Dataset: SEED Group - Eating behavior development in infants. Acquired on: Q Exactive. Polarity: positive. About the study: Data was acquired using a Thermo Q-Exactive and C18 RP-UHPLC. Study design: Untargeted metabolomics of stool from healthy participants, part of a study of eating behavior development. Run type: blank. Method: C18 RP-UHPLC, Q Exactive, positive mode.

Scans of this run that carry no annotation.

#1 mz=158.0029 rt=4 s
{55.935, 3}
{78.997, 9}
{84.960, 2}
{97.008, 39}
{106.992, 48}
{114.971, 2}
{125.002, 100}
{128.951, 3}

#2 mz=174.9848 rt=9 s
{56.965, 3}
{78.997, 2}
{84.960, 12}
{87.044, 4}
{92.950, 4}
{97.008, 14}
{102.970, 2}
{106.992, 27}
{125.003, 69}
{132.903, 2}
{148.019, 4}
{151.938, 2}
{152.013, 3}
{154.957, 5}
{156.975, 6}
{158.003, 21}
{161.957, 3}
{163.963, 19}
{166.029, 3}
{170.963, 2}
{172.968, 9}
{174.985, 100}

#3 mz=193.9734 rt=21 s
{56.965, 23}
{58.961, 32}
{84.960, 42}
{99.987, 13}
{100.991, 15}
{102.970, 11}
{107.960, 9}
{117.998, 10}
{119.001, 13}
{122.994, 9}
{146.997, 15}
{148.076, 17}
{149.012, 8}
{158.990, 28}
{165.007, 32}
{165.034, 18}
{167.021, 21}
{170.990, 12}
{174.984, 34}
{183.018, 14}
{189.001, 100}
{191.941, 11}

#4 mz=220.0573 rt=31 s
{56.965, 61}
{84.081, 4}
{84.960, 8}
{90.977, 18}
{112.991, 9}
{115.007, 16}
{131.001, 13}
{133.017, 79}
{134.020, 5}
{149.012, 9}
{151.028, 52}
{152.031, 4}
{173.048, 4}
{174.985, 11}
{189.043, 21}
{191.059, 100}
{192.062, 13}
{198.001, 5}
{207.054, 5}
{209.069, 26}
{210.073, 3}
{220.058, 7}

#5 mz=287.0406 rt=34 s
{116.071, 2}
{124.952, 9}
{142.963, 3}
{157.084, 100}
{158.087, 4}
{182.994, 11}
{191.059, 7}
{193.055, 2}
{194.994, 2}
{201.004, 6}
{213.041, 3}
{239.020, 3}
{241.036, 95}
{242.039, 3}
{244.935, 8}
{245.935, 3}
{258.937, 3}
{259.047, 5}
{262.946, 2}
{263.905, 5}
{268.921, 3}

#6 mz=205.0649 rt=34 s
{56.965, 3}
{78.997, 6}
{84.044, 4}
{84.960, 4}
{97.008, 32}
{106.992, 4}
{119.037, 2}
{125.002, 11}
{126.055, 7}
{137.039, 22}
{147.023, 48}
{165.034, 100}
{166.037, 2}
{182.935, 3}
{191.059, 2}
{191.941, 9}
{193.946, 8}
{195.079, 3}
{200.947, 7}

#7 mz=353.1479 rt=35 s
{56.965, 3}
{133.017, 7}
{151.028, 3}
{173.048, 2}
{189.043, 8}
{191.059, 41}
{207.054, 2}
{209.070, 10}
{219.054, 100}
{220.057, 3}
{237.064, 15}
{307.142, 16}

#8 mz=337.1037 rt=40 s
{84.960, 3}
{253.154, 3}
{286.900, 2}
{286.932, 8}
{290.896, 63}
{291.897, 11}
{294.917, 3}
{295.918, 11}
{296.914, 9}
{308.907, 59}
{309.908, 11}
{314.882, 15}
{314.926, 20}
{318.905, 14}
{319.895, 3}
{320.886, 5}
{326.923, 2}
{327.885, 2}
{329.885, 2}
{332.892, 5}
{334.881, 2}
{337.104, 100}

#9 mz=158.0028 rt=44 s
{55.935, 3}
{78.997, 8}
{97.008, 37}
{106.992, 46}
{125.002, 100}
{128.951, 3}

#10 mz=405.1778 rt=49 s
{84.960, 2}
{199.064, 31}
{217.075, 46}
{227.059, 15}
{235.085, 5}
{245.069, 100}
{246.073, 5}
{263.079, 12}
{318.903, 3}
{341.163, 6}
{346.898, 8}
{359.175, 10}
{363.874, 2}
{364.910, 10}

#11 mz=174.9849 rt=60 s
{56.965, 4}
{78.997, 3}
{84.960, 13}
{87.044, 4}
{92.950, 4}
{97.008, 14}
{97.065, 2}
{102.970, 3}
{106.992, 29}
{115.039, 3}
{125.003, 77}
{132.903, 3}
{148.019, 3}
{154.957, 6}
{156.975, 7}
{158.003, 18}
{161.958, 3}
{163.963, 25}
{166.029, 3}
{170.963, 2}
{172.968, 10}
{174.985, 100}

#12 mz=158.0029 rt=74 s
{78.997, 7}
{97.008, 40}
{106.992, 44}
{125.002, 100}
{128.951, 2}

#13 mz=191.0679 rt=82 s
{56.965, 12}
{84.960, 100}
{102.970, 23}
{115.039, 6}
{116.966, 9}
{119.002, 9}
{120.981, 9}
{128.019, 5}
{139.982, 14}
{143.997, 6}
{151.029, 12}
{161.958, 11}
{163.028, 20}
{166.950, 6}
{167.978, 19}
{169.039, 12}
{170.963, 7}
{175.956, 31}
{176.954, 13}
{176.972, 5}
{184.960, 13}
{191.068, 8}

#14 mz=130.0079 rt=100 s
{56.965, 4}
{57.070, 3}
{60.958, 4}
{74.097, 3}
{78.997, 12}
{84.960, 5}
{87.004, 16}
{88.953, 55}
{97.008, 100}
{102.022, 2}
{106.023, 3}
{106.963, 13}
{113.964, 5}
{115.028, 5}
{120.024, 25}
{124.974, 6}
{125.961, 3}
{130.008, 3}

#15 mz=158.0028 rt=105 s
{78.997, 7}
{97.008, 38}
{106.992, 44}
{125.002, 100}
{158.003, 2}

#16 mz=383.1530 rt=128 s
{57.070, 1}
{84.960, 1}
{152.069, 1}
{170.840, 1}
{190.126, 1}
{197.120, 27}
{198.124, 2}
{229.110, 8}
{296.870, 1}
{314.881, 15}
{319.191, 22}
{320.195, 1}
{332.894, 8}
{345.373, 1}
{350.869, 3}
{351.873, 1}
{354.898, 3}
{355.860, 1}
{357.873, 1}
{360.379, 1}
{364.913, 1}
{383.154, 100}

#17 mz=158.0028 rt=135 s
{78.997, 9}
{97.008, 37}
{106.992, 46}
{125.002, 100}
{158.003, 2}

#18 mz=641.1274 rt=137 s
{162.108, 2}
{162.908, 2}
{182.218, 3}
{208.039, 12}
{208.813, 2}
{226.050, 4}
{279.090, 4}
{297.213, 2}
{316.732, 3}
{335.047, 29}
{353.059, 86}
{354.063, 6}
{363.043, 49}
{371.070, 100}
{381.054, 15}
{382.065, 3}
{595.120, 17}
{613.133, 16}

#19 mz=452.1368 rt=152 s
{77.928, 5}
{104.118, 5}
{202.886, 5}
{265.097, 26}
{265.141, 7}
{323.351, 6}
{373.153, 6}
{388.176, 6}
{415.864, 24}
{416.864, 6}
{452.138, 100}

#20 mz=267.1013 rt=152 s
{84.960, 2}
{220.905, 3}
{226.075, 20}
{234.952, 8}
{244.085, 100}
{244.936, 39}
{245.089, 6}
{262.096, 19}
{262.946, 9}

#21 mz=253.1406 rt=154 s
{84.960, 12}
{117.997, 3}
{203.934, 12}
{204.933, 3}
{212.939, 13}
{213.938, 3}
{217.932, 14}
{218.930, 3}
{223.929, 4}
{226.937, 14}
{230.930, 12}
{231.054, 3}
{232.934, 4}
{234.952, 96}
{235.951, 8}
{248.940, 31}
{253.141, 100}

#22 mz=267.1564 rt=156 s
{84.960, 6}
{113.964, 14}
{131.974, 9}
{179.069, 7}
{209.115, 7}
{220.905, 6}
{230.929, 4}
{234.952, 21}
{244.936, 100}
{249.146, 10}
{262.946, 24}
{267.156, 92}

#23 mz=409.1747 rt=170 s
{189.043, 5}
{191.059, 4}
{207.054, 4}
{229.074, 2}
{245.070, 2}
{247.085, 13}
{265.095, 6}
{287.116, 3}
{305.126, 21}
{345.160, 3}
{363.169, 100}
{364.172, 8}

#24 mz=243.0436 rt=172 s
{56.965, 5}
{102.091, 8}
{123.116, 3}
{179.001, 12}
{197.012, 100}
{198.015, 3}
{215.022, 40}
{220.028, 6}

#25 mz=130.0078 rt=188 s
{56.965, 3}
{60.958, 4}
{68.952, 3}
{77.999, 3}
{78.997, 12}
{84.081, 2}
{86.006, 2}
{87.004, 51}
{88.953, 52}
{96.009, 5}
{97.008, 100}
{106.963, 12}
{113.964, 17}
{120.024, 26}
{124.974, 5}
{130.008, 3}

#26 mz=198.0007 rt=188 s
{84.960, 4}
{106.992, 6}
{125.002, 13}
{156.974, 7}
{158.003, 8}
{174.985, 100}
{175.955, 4}
{175.984, 2}
{176.013, 4}
{179.990, 4}
{198.001, 38}

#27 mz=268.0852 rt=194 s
{171.033, 6}
{189.043, 5}
{209.048, 5}
{227.059, 46}
{244.936, 3}
{245.069, 100}
{246.073, 4}
{263.080, 41}

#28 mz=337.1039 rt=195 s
{123.116, 7}
{130.122, 9}
{202.106, 3}
{207.153, 11}
{232.927, 3}
{268.920, 7}
{286.931, 19}
{290.896, 69}
{291.894, 12}
{294.915, 7}
{295.918, 15}
{296.916, 22}
{308.907, 56}
{309.052, 3}
{309.905, 8}
{314.879, 21}
{314.924, 42}
{318.901, 3}
{319.894, 3}
{331.053, 3}
{332.889, 11}
{337.102, 100}

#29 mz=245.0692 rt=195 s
{56.965, 4}
{72.081, 4}
{84.960, 10}
{114.091, 4}
{120.081, 4}
{123.091, 2}
{171.033, 4}
{178.120, 23}
{189.044, 6}
{205.131, 100}
{209.049, 4}
{209.942, 4}
{221.925, 13}
{223.930, 12}
{224.928, 4}
{227.059, 32}
{230.930, 14}
{232.935, 17}
{233.934, 4}
{234.951, 12}
{240.910, 2}
{245.070, 69}

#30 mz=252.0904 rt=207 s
{56.965, 3}
{84.960, 19}
{102.970, 3}
{117.997, 2}
{165.089, 3}
{175.955, 13}
{184.961, 7}
{199.065, 5}
{203.934, 23}
{208.926, 4}
{211.064, 7}
{212.939, 26}
{217.075, 3}
{217.932, 28}
{226.937, 29}
{229.075, 100}
{230.078, 3}
{234.952, 21}
{235.942, 2}
{247.085, 40}

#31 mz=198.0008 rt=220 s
{84.960, 5}
{97.008, 3}
{106.992, 9}
{125.002, 19}
{156.974, 8}
{158.003, 10}
{174.985, 100}
{175.955, 4}
{175.984, 3}
{176.013, 6}
{179.990, 4}
{184.961, 2}
{198.001, 40}

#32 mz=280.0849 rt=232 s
{56.965, 11}
{84.960, 7}
{84.996, 3}
{103.007, 19}
{121.017, 16}
{185.048, 5}
{187.064, 3}
{203.059, 3}
{204.044, 4}
{213.080, 14}
{216.952, 9}
{231.090, 31}
{234.951, 72}
{239.058, 3}
{244.936, 3}
{249.101, 14}
{252.911, 4}
{252.962, 5}
{257.069, 45}
{257.967, 64}
{275.080, 100}
{276.084, 6}

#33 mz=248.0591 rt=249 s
{56.965, 16}
{84.960, 14}
{124.087, 7}
{174.985, 6}
{184.969, 61}
{185.049, 6}
{191.941, 3}
{192.910, 5}
{203.059, 9}
{207.033, 9}
{207.985, 8}
{220.925, 2}
{221.925, 3}
{224.927, 8}
{225.044, 100}
{226.046, 5}
{230.930, 9}
{243.054, 56}
{248.060, 2}

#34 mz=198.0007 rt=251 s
{84.960, 7}
{97.008, 3}
{106.992, 13}
{125.002, 28}
{156.974, 7}
{158.003, 16}
{174.985, 100}
{175.955, 7}
{176.013, 8}
{179.990, 5}
{184.960, 4}
{198.001, 40}

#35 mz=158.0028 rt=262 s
{78.997, 7}
{97.008, 39}
{106.992, 41}
{125.002, 100}

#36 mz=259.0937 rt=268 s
{84.960, 6}
{88.953, 1}
{102.970, 1}
{162.920, 2}
{180.931, 2}
{208.926, 3}
{208.955, 1}
{221.925, 4}
{224.045, 1}
{230.930, 7}
{233.918, 2}
{234.951, 8}
{235.924, 2}
{235.951, 18}
{236.921, 8}
{236.949, 15}
{242.922, 2}
{244.928, 2}
{248.941, 5}
{254.931, 4}
{254.959, 2}
{259.094, 100}

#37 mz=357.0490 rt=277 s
{56.965, 4}
{57.070, 4}
{73.047, 30}
{81.070, 4}
{90.977, 69}
{91.057, 100}
{123.116, 4}
{139.113, 2}
{155.031, 5}
{197.059, 3}
{220.934, 47}
{228.211, 2}
{288.921, 10}
{297.031, 17}
{298.031, 3}
{315.041, 4}
{317.021, 10}
{318.021, 9}
{320.858, 3}
{324.987, 5}
{331.016, 4}
{342.997, 14}

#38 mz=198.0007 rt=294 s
{56.965, 4}
{74.931, 3}
{81.070, 3}
{84.960, 15}
{97.008, 9}
{102.970, 4}
{105.033, 3}
{106.992, 26}
{125.002, 63}
{133.968, 3}
{156.975, 7}
{158.003, 29}
{161.958, 2}
{163.963, 7}
{172.968, 3}
{174.985, 100}
{175.956, 15}
{175.984, 3}
{176.013, 18}
{179.990, 4}
{184.961, 9}
{198.001, 44}

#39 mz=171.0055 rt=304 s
{72.045, 5}
{84.960, 5}
{87.956, 3}
{88.953, 100}
{89.071, 8}
{97.008, 6}
{106.963, 23}
{120.024, 5}
{124.974, 10}
{129.979, 3}
{130.008, 6}
{147.990, 6}
{148.018, 10}
{148.977, 3}

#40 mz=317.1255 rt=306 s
{57.070, 2}
{81.070, 2}
{84.960, 4}
{125.096, 3}
{149.060, 6}
{150.063, 8}
{153.091, 3}
{195.138, 3}
{197.117, 63}
{198.120, 14}
{232.927, 3}
{245.910, 4}
{250.938, 2}
{254.916, 10}
{257.968, 14}
{268.913, 10}
{275.978, 8}
{277.917, 3}
{294.917, 8}
{299.184, 12}
{314.881, 3}
{317.126, 100}

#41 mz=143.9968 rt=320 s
{56.965, 13}
{62.929, 3}
{70.013, 17}
{79.018, 100}
{80.016, 2}
{81.014, 3}
{84.960, 73}
{88.023, 39}
{102.970, 16}
{103.955, 2}
{120.024, 3}
{120.981, 7}
{121.966, 20}
{122.019, 6}

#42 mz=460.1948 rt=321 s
{89.060, 3}
{133.086, 3}
{337.114, 2}
{373.136, 15}
{391.146, 100}
{392.150, 9}
{396.150, 5}
{409.156, 13}
{414.162, 21}
{415.164, 3}

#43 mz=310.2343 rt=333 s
{57.070, 3}
{84.960, 6}
{95.085, 2}
{123.117, 5}
{133.065, 2}
{142.939, 100}
{189.007, 12}
{207.017, 8}
{246.905, 3}
{247.011, 9}
{258.938, 3}
{264.913, 2}
{268.921, 6}
{272.905, 2}
{286.932, 32}
{292.901, 3}
{310.234, 35}

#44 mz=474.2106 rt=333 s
{59.061, 2}
{89.060, 2}
{232.928, 4}
{351.130, 3}
{387.151, 19}
{405.162, 100}
{406.165, 8}
{410.167, 5}
{423.173, 15}
{428.178, 19}
{429.040, 3}

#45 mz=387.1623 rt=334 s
{56.965, 10}
{89.060, 2}
{115.087, 6}
{136.921, 7}
{154.932, 24}
{172.943, 88}
{190.953, 71}
{208.964, 3}
{243.163, 2}
{305.107, 4}
{323.120, 31}
{324.122, 3}
{341.131, 100}
{342.134, 7}
{359.141, 9}
{364.145, 2}
{364.910, 2}

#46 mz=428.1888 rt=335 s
{56.965, 5}
{133.065, 6}
{136.921, 6}
{154.932, 16}
{172.943, 49}
{190.953, 39}
{305.107, 3}
{323.119, 30}
{341.131, 100}
{342.134, 5}
{359.141, 9}
{364.146, 4}

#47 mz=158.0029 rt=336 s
{55.935, 2}
{56.965, 4}
{78.997, 7}
{84.960, 6}
{90.977, 5}
{97.008, 39}
{102.091, 6}
{106.992, 42}
{125.003, 100}
{128.019, 4}
{158.003, 2}

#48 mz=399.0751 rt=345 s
{56.965, 5}
{102.092, 3}
{105.033, 4}
{148.994, 13}
{149.060, 13}
{167.005, 20}
{185.016, 3}
{197.012, 17}
{215.022, 4}
{223.013, 29}
{224.992, 7}
{241.023, 31}
{243.003, 6}
{267.054, 5}
{353.040, 54}
{354.041, 9}
{355.020, 3}
{357.000, 3}
{371.050, 100}
{372.051, 16}
{373.031, 3}
{399.081, 11}

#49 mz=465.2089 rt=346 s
{84.960, 6}
{89.060, 4}
{123.116, 2}
{133.065, 6}
{149.060, 7}
{227.201, 2}
{401.166, 18}
{419.086, 3}
{419.177, 100}
{420.181, 9}
{424.181, 4}
{437.190, 14}
{438.193, 2}
{442.195, 22}
{443.199, 2}
{460.203, 8}

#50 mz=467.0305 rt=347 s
{89.059, 3}
{123.116, 2}
{353.042, 5}
{371.050, 9}
{375.022, 100}
{376.024, 10}
{393.032, 50}
{394.033, 7}
{420.181, 11}
{421.027, 11}
{421.178, 6}
{443.196, 2}

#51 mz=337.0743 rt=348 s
{232.928, 1}
{250.939, 1}
{283.029, 1}
{290.896, 4}
{291.896, 1}
{299.061, 7}
{308.906, 3}
{337.074, 100}

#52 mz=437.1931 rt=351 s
{133.065, 7}
{148.145, 1}
{191.055, 1}
{219.125, 2}
{232.927, 2}
{250.938, 3}
{300.833, 1}
{368.877, 10}
{378.870, 6}
{396.876, 2}
{405.158, 2}
{409.154, 5}
{437.190, 100}

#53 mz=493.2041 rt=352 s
{89.060, 2}
{90.977, 9}
{220.935, 4}
{287.905, 2}
{288.921, 8}
{357.148, 8}
{365.148, 3}
{383.158, 4}
{401.167, 44}
{405.161, 25}
{406.167, 10}
{419.177, 100}
{420.180, 10}
{423.170, 26}
{424.176, 20}
{428.178, 4}
{429.183, 4}
{437.188, 11}
{441.183, 2}
{442.193, 15}
{446.192, 14}
{447.187, 4}

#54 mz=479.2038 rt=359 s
{55.052, 1}
{69.963, 2}
{116.913, 2}
{183.871, 2}
{331.801, 2}
{387.151, 23}
{391.146, 3}
{404.849, 6}
{405.163, 12}
{409.153, 3}
{466.674, 2}
{479.204, 100}

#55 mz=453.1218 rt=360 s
{106.017, 6}
{115.152, 6}
{138.162, 6}
{227.032, 5}
{232.928, 10}
{263.994, 6}
{279.079, 6}
{282.905, 31}
{300.914, 12}
{370.883, 8}
{371.161, 35}
{380.250, 9}
{430.199, 9}
{453.123, 100}

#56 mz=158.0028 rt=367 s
{55.935, 3}
{56.965, 7}
{57.070, 3}
{74.931, 4}
{78.997, 7}
{84.960, 10}
{90.977, 11}
{97.008, 39}
{102.091, 10}
{102.970, 3}
{106.992, 39}
{125.002, 100}
{128.019, 8}
{128.951, 4}
{148.018, 2}

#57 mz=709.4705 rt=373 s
{89.060, 17}
{91.925, 3}
{108.145, 3}
{184.073, 15}
{185.838, 3}
{209.872, 3}
{404.942, 3}
{604.371, 3}
{709.470, 100}

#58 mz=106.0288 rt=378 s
{56.965, 11}
{64.016, 2}
{64.928, 13}
{64.955, 100}
{74.008, 9}
{83.013, 44}
{84.015, 8}
{84.960, 6}
{92.018, 44}
{93.020, 3}
{95.049, 2}

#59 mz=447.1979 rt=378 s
{91.057, 5}
{223.063, 5}
{225.043, 8}
{359.030, 6}
{365.147, 5}
{383.158, 15}
{401.167, 100}
{402.170, 12}
{419.177, 32}
{428.338, 6}

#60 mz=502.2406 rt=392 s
{89.060, 2}
{379.158, 5}
{397.170, 3}
{415.183, 40}
{416.185, 4}
{433.193, 100}
{434.197, 9}
{438.199, 4}
{451.203, 13}
{456.209, 11}

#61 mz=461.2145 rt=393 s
{119.086, 11}
{133.065, 2}
{379.162, 3}
{397.173, 7}
{415.183, 62}
{416.185, 5}
{433.193, 100}
{434.196, 12}
{451.202, 14}
{456.207, 2}

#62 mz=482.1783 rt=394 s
{57.070, 3}
{78.931, 3}
{79.016, 22}
{79.059, 3}
{89.060, 3}
{157.062, 100}
{158.066, 4}
{173.056, 3}
{212.081, 3}
{213.089, 43}
{227.201, 6}
{301.103, 3}
{317.293, 4}
{366.206, 3}
{405.168, 14}
{480.472, 3}

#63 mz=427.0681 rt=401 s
{57.959, 3}
{71.086, 4}
{81.070, 3}
{89.060, 3}
{90.977, 4}
{112.075, 4}
{123.117, 6}
{145.051, 3}
{202.109, 10}
{204.934, 5}
{214.918, 18}
{232.928, 100}
{232.951, 3}
{250.938, 49}
{280.840, 4}
{362.887, 7}
{380.898, 6}
{385.179, 35}
{386.182, 16}
